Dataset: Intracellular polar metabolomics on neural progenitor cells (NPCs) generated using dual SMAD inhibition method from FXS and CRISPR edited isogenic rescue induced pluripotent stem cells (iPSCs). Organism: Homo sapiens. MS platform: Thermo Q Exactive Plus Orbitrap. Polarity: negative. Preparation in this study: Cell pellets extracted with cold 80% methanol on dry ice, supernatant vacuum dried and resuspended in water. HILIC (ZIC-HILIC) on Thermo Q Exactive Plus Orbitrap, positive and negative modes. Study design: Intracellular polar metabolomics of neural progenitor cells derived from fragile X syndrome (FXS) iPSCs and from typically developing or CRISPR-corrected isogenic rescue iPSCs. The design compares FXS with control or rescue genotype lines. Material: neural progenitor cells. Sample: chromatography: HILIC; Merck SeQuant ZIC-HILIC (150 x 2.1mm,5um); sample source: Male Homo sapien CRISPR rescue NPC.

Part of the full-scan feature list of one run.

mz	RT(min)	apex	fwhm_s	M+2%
76.003	15.00	1.2e5	10	-
132.019	15.00	1.2e5	13	-
84.019	15.00	1.1e5	10	-
165.077	15.00	1.0e5	10	-
98.035	15.00	1.0e5	10	-
149.035	15.00	9.7e4	29	-
156.056	15.00	9.6e4	16	-
191.093	15.00	9.0e4	10	-
126.019	15.00	8.8e4	71	-
151.062	15.00	8.7e4	14	-
126.030	15.00	8.3e4	12	-
163.049	15.00	8.2e4	39	-
167.057	15.00	7.6e4	17	-
97.003	15.00	7.3e4	9	-
95.060	15.00	7.1e4	10	-
72.992	15.03	1.2e5	46	-
111.044	15.03	6.4e4	16	-
94.983	15.05	1.5e5	9	-
146.054	15.05	1.0e5	28	-
185.046	15.05	8.9e4	16	-
100.003	15.05	8.5e4	25	-
199.073	15.05	8.2e4	10	-
153.055	15.05	7.4e4	148	-
180.077	15.05	7.0e4	9	-
176.082	15.05	6.8e4	10	-
200.094	15.08	9.7e4	14	-
135.066	15.08	9.7e4	13	-
172.051	15.08	8.6e4	6	-
204.088	15.08	8.3e4	16	-
155.045	15.08	7.3e4	52	-
152.071	15.08	6.6e4	20	-
213.078	15.08	6.3e4	13	-
152.001	15.13	9.4e4	26	-
99.924	15.15	7.7e4	36	-
74.992	15.17	1.6e5	10	-
108.019	15.27	5.7e5	6	-
140.045	15.27	1.3e5	7	-
178.883	15.34	9.1e4	48	-
158.126	15.34	6.7e4	62	-
94.983	15.39	1.1e5	6	-
212.094	15.39	1.1e5	13	-
156.056	15.39	9.7e4	16	-
132.019	15.39	8.4e4	14	-
142.040	15.39	8.0e4	16	-
162.030	15.39	7.7e4	14	-
157.030	15.39	7.6e4	39	-
93.000	15.39	7.1e4	12	-
165.077	15.39	7.1e4	13	-
146.054	15.39	7.0e4	14	-
200.094	15.39	6.8e4	19	-
170.081	15.39	6.5e4	74	-
133.050	15.41	5.0e5	29	-
147.029	15.41	1.1e5	33	-
135.067	15.41	9.7e4	13	-
177.041	15.41	7.9e4	12	-
153.030	15.41	7.6e4	16	-
123.030	15.41	7.1e4	7	-
185.046	15.41	6.8e4	7	-
154.061	15.41	6.7e4	6	-
91.039	15.46	6.9e4	51	-
185.111	15.49	7.4e4	83	-
164.950	15.54	6.7e4	33	-
74.992	15.56	1.5e5	19	-
114.935	15.56	8.4e4	74	-
134.052	15.56	7.7e4	19	-
123.901	15.58	1.5e5	77	-
132.041	15.61	6.4e4	14	-
181.050	15.63	7.5e4	45	-
196.909	15.68	6.4e4	39	-
250.008	15.68	6.6e4	15	-
211.073	15.70	1.1e5	17	-
172.051	15.73	8.7e4	9	-
176.082	15.73	8.1e4	13	-
94.003	15.75	1.4e5	12	-
137.046	15.75	1.1e5	16	-
177.041	15.75	1.0e5	16	-
165.077	15.75	8.4e4	16	-
141.029	15.75	6.8e4	6	-
117.045	15.75	6.5e4	9	-
115.029	15.75	6.4e4	9	-
146.024	15.82	8.9e4	188	-
105.935	15.85	1.1e5	81	-
213.078	15.85	8.6e4	25	-
147.030	15.87	1.7e5	17	-
185.046	15.87	1.0e5	16	-
199.073	15.87	1.0e5	36	-
188.093	15.87	7.6e4	9	-
218.068	15.87	6.6e4	16	-
640.836	15.88	3.0e5	96	-
94.982	15.90	9.5e4	6	-
236.988	15.90	7.6e4	7	-
133.050	15.97	5.4e5	16	-
94.003	15.97	2.1e5	10	-
135.019	15.97	1.1e5	26	-
84.019	15.97	8.9e4	14	-
218.068	15.97	7.0e4	7	-
76.003	15.99	1.1e5	28	-
153.066	15.99	7.3e4	28	-
588.855	16.00	1.2e5	127	-
134.052	16.04	7.1e4	25	-
102.026	16.09	8.4e4	161	-
122.060	16.11	6.3e4	16	-
212.094	16.14	1.1e5	25	-
134.041	16.14	8.4e4	10	-
108.032	16.14	8.2e4	25	-
133.051	16.16	5.7e5	13	-
213.078	16.16	9.1e4	9	-
185.046	16.16	8.8e4	25	-
218.068	16.16	8.2e4	14	-
217.073	16.16	8.1e4	25	-
126.030	16.16	7.0e4	7	-
115.014	16.16	6.3e4	13	-
97.003	16.19	7.7e4	14	-
176.082	16.19	7.4e4	19	-
93.045	16.19	7.0e4	20	-
137.071	16.19	6.8e4	16	-
165.018	16.19	6.6e4	10	-
123.030	16.21	7.7e4	25	-
111.044	16.21	6.6e4	16	-
155.036	16.24	8.6e4	10	-
115.050	16.24	6.6e4	10	-
189.041	16.24	6.4e4	14	-
94.982	16.26	1.2e5	13	-
79.029	16.26	8.2e4	17	-
94.971	16.33	7.2e4	6	-
134.041	16.38	7.8e4	7	-
